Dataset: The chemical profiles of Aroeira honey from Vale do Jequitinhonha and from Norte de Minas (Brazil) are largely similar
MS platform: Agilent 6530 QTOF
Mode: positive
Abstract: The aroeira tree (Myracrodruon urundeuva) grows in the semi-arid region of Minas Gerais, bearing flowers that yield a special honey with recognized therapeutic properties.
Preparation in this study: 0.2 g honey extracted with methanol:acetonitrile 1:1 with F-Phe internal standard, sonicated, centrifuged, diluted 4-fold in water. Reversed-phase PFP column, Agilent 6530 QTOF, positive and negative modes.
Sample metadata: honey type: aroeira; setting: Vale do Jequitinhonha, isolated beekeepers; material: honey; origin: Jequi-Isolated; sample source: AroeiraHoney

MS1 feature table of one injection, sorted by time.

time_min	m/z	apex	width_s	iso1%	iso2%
6.73	220.118	2.4e3	4	-	-
6.73	184.096	1.1e3	4	-	-
6.74	202.107	1.4e3	4	-	-
6.75	126.964	1.2e3	5	-	-
6.75	175.921	8.8e2	5	-	-
6.76	137.965	1.4e3	7	-	-
6.77	166.961	1.2e3	7	-	-
6.78	108.914	9.2e2	3	-	-
6.78	107.072	1.6e3	10	-	-
6.78	446.200	1.2e3	7	-	-
6.78	301.195	1.1e3	4	-	-
6.79	247.146	1.3e3	3	-	-
6.79	105.033	1.2e3	11	-	-
6.79	234.148	1.1e3	4	-	-
6.79	154.972	8.9e2	5	-	-
6.80	162.131	1.7e3	14	-	-
6.80	319.128	8.9e2	8	-	-
6.81	134.097	1.5e3	5	-	-
6.82	116.931	1.4e3	11	-	-
6.82	409.159	1.3e3	4	-	-
6.82	375.120	1.2e3	5	-	-
6.82	156.924	8.8e2	9	-	-
6.83	231.082	1.2e3	9	-	-
6.83	170.996	1.0e3	23	-	-
6.83	230.130	3.1e3	5	-	-
6.83	156.076	2.2e3	4	-	-
6.83	342.107	1.5e3	4	-	-
6.83	106.944	9.0e2	4	-	-
6.83	137.061	8.8e2	11	-	-
6.84	274.117	2.5e3	5	29	-
6.84	258.124	1.2e3	4	-	-
6.84	265.024	1.0e3	11	-	-
6.85	234.152	1.0e3	4	-	-
6.85	233.137	9.5e2	10	-	-
6.85	230.176	9.4e2	9	-	-
6.86	501.159	2.7e3	4	-	-
6.87	132.045	2.9e3	8	-	-
6.87	173.109	2.3e3	4	-	-
6.87	279.160	1.4e3	24	-	-
6.87	134.061	1.2e3	3	-	-
6.87	234.113	1.0e3	9	-	-
6.88	191.118	3.0e3	3	-	-
6.88	102.945	1.2e3	3	-	-
6.88	148.075	9.5e2	6	-	-
6.88	285.154	9.0e2	6	-	-
6.88	230.080	9.0e2	3	-	-
6.88	207.031	9.0e2	12	-	-
6.89	116.932	1.4e3	41	-	-
6.89	382.149	1.4e3	19	-	-
6.89	262.107	1.2e3	6	-	-
6.89	419.317	1.2e3	6	-	-
6.89	157.076	1.0e3	8	-	-
6.89	120.045	1.0e3	6	-	-
6.89	188.072	9.6e2	5	-	-
6.89	261.041	8.9e2	15	-	-
6.90	284.150	3.3e3	5	-	-
6.90	298.130	2.4e3	7	31	-
6.90	221.092	2.2e3	10	21	-
6.90	234.147	1.4e3	16	-	-
6.90	315.159	1.2e3	18	-	-
6.90	247.107	1.1e3	4	-	-
6.91	136.076	2.8e3	4	-	-
6.91	192.065	1.4e3	3	-	-
6.91	174.055	1.3e3	3	-	-
6.91	109.944	9.3e2	3	-	-
6.92	267.144	1.3e3	5	-	-
6.92	127.039	1.2e3	16	-	-
6.92	118.066	1.2e3	5	-	-
6.92	122.052	8.8e2	3	-	-
6.92	154.904	8.7e2	8	-	-
6.93	160.076	3.4e3	8	-	-
6.93	193.930	1.2e3	14	-	-
6.93	281.118	1.1e3	5	-	-
6.93	255.268	1.0e3	23	-	-
6.93	123.081	8.7e2	3	-	-
6.94	339.155	9.0e2	4	-	-
6.94	329.171	1.3e3	6	-	-
6.94	401.190	1.0e3	10	-	-
6.95	121.029	2.6e3	38	-	-
6.95	543.186	2.2e3	5	44	-
6.95	363.120	1.2e3	5	-	-
6.95	135.045	9.7e2	8	-	-
6.96	265.022	1.2e3	7	-	-
6.96	393.300	1.1e3	6	-	-
6.96	309.124	1.0e3	9	-	-
6.97	146.060	3.0e3	8	-	-
6.98	393.296	1.2e3	17	-	-
6.98	382.145	1.2e3	7	-	-
6.98	309.118	8.8e2	5	-	-
6.99	337.141	1.0e3	10	-	-
6.99	170.997	9.9e2	5	-	-
6.99	297.240	1.7e3	30	-	-
6.99	162.129	1.3e3	9	-	-
6.99	174.993	8.7e2	19	-	-
7.00	152.981	1.7e3	10	-	-
7.00	126.968	1.2e3	13	-	-
7.00	127.036	1.0e3	5	-	-
7.01	294.134	1.6e3	10	-	-
7.01	175.919	1.3e3	42	-	-
7.01	227.125	1.2e3	6	-	-
7.01	103.052	1.0e3	5	-	-
7.01	303.147	9.2e2	4	-	-
7.01	207.036	9.0e2	7	-	-
7.01	273.186	9.0e2	16	-	-
7.02	339.152	9.6e2	6	-	-
7.03	105.034	1.1e3	8	-	-
7.03	245.079	1.0e3	12	-	-
7.03	142.947	8.7e2	9	-	-
7.04	353.300	8.9e2	8	-	-
7.04	104.050	8.7e2	8	-	-
7.05	122.054	1.7e3	5	-	-
7.05	124.040	1.0e3	16	-	-
7.05	121.100	9.4e2	11	-	-
7.05	294.131	9.2e2	3	-	-
7.05	134.941	8.8e2	25	-	-
7.06	206.118	1.8e3	3	-	-
7.06	393.295	1.2e3	3	-	-
7.06	127.039	1.1e3	3	-	-
7.06	158.998	8.9e2	10	-	-
7.07	252.122	1.5e3	5	-	-
7.07	231.085	1.3e3	7	-	-
7.07	109.102	1.1e3	4	-	-
7.07	138.056	8.9e2	4	-	-
7.08	144.102	1.2e3	11	-	-
7.09	120.908	1.1e3	15	-	-
7.10	185.111	1.4e3	30	-	-
7.10	243.940	1.0e3	14	-	-
7.10	113.964	2.1e3	26	-	-
7.10	123.101	1.1e3	4	-	-
7.10	223.063	1.1e3	3	-	-
7.10	136.075	1.1e3	9	-	-
7.11	289.154	2.6e3	3	-	-
7.11	170.994	9.7e2	9	-	-
7.11	135.116	8.7e2	3	-	-
7.12	167.035	1.2e3	6	-	-
7.12	134.061	9.3e2	2	-	-
7.12	151.086	8.8e2	4	-	-
7.13	132.102	1.3e3	6	-	-
7.13	393.296	1.1e3	6	-	-
7.14	107.050	2.5e3	5	-	-
7.14	110.976	1.9e3	93	-	-
7.14	243.120	1.3e3	4	-	-
7.14	120.044	9.1e2	4	-	-
7.14	273.221	8.9e2	4	-	-
7.15	268.145	1.0e3	14	-	-
7.15	276.124	2.0e3	4	-	-
7.15	309.096	1.8e3	5	-	-
7.15	265.025	1.3e3	28	-	-
7.15	140.958	1.2e3	8	-	-
7.15	161.057	1.1e3	4	-	-
7.15	224.090	1.0e3	9	-	-
7.15	145.075	1.0e3	4	-	-
7.16	331.129	2.7e3	4	37	-
7.16	349.140	2.2e3	5	-	-
7.16	219.047	9.5e2	8	-	-
7.16	135.044	9.0e2	9	-	-
7.17	446.203	1.4e3	9	-	-
7.17	233.137	1.0e3	7	-	-
7.18	111.045	9.0e2	9	-	-
7.19	107.072	2.3e3	13	-	-
7.19	231.082	1.2e3	8	-	-
7.19	303.146	1.1e3	18	-	-
7.19	104.009	1.1e3	8	-	-
7.20	245.082	9.6e2	4	-	-
7.20	162.114	8.7e2	4	-	-
7.21	216.980	1.1e3	11	-	-
7.21	134.097	9.9e2	18	-	-
7.21	273.095	1.2e3	4	-	-
7.24	173.107	2.3e3	6	-	-
7.24	329.172	1.6e3	32	-	-
7.24	130.029	1.2e3	3	-	-
7.24	238.107	1.0e3	6	-	-
7.24	105.034	9.6e2	11	-	-
7.25	161.061	1.4e3	17	-	-
7.25	176.072	8.7e2	13	-	-
7.26	100.933	1.8e3	28	-	-
7.26	297.238	1.4e3	7	-	-
7.26	109.102	1.1e3	7	-	-
7.26	123.117	1.8e3	25	-	-
7.26	311.136	1.5e3	16	-	-
7.26	339.105	9.8e2	7	-	-
7.27	207.032	1.3e3	9	-	-
7.27	193.930	1.2e3	7	-	-
7.27	122.057	1.0e3	7	-	-
7.28	192.103	1.8e3	8	23	-
7.28	234.149	1.3e3	6	-	-
7.28	180.090	1.1e3	2	-	-
7.28	289.096	1.0e3	5	-	-
7.28	144.980	8.8e2	7	-	-
7.29	135.043	1.1e3	11	-	-
7.29	248.124	1.1e3	5	-	-
7.29	245.079	9.2e2	5	-	-
7.30	194.118	3.0e3	7	-	-
7.30	146.095	9.0e2	11	-	-
7.32	160.077	3.2e3	6	-	-
7.32	191.119	1.8e3	3	-	-
7.32	146.061	1.5e3	5	-	-
7.32	393.296	1.2e3	9	-	-
7.32	243.942	1.0e3	15	-	-
7.32	351.078	8.8e2	6	-	-
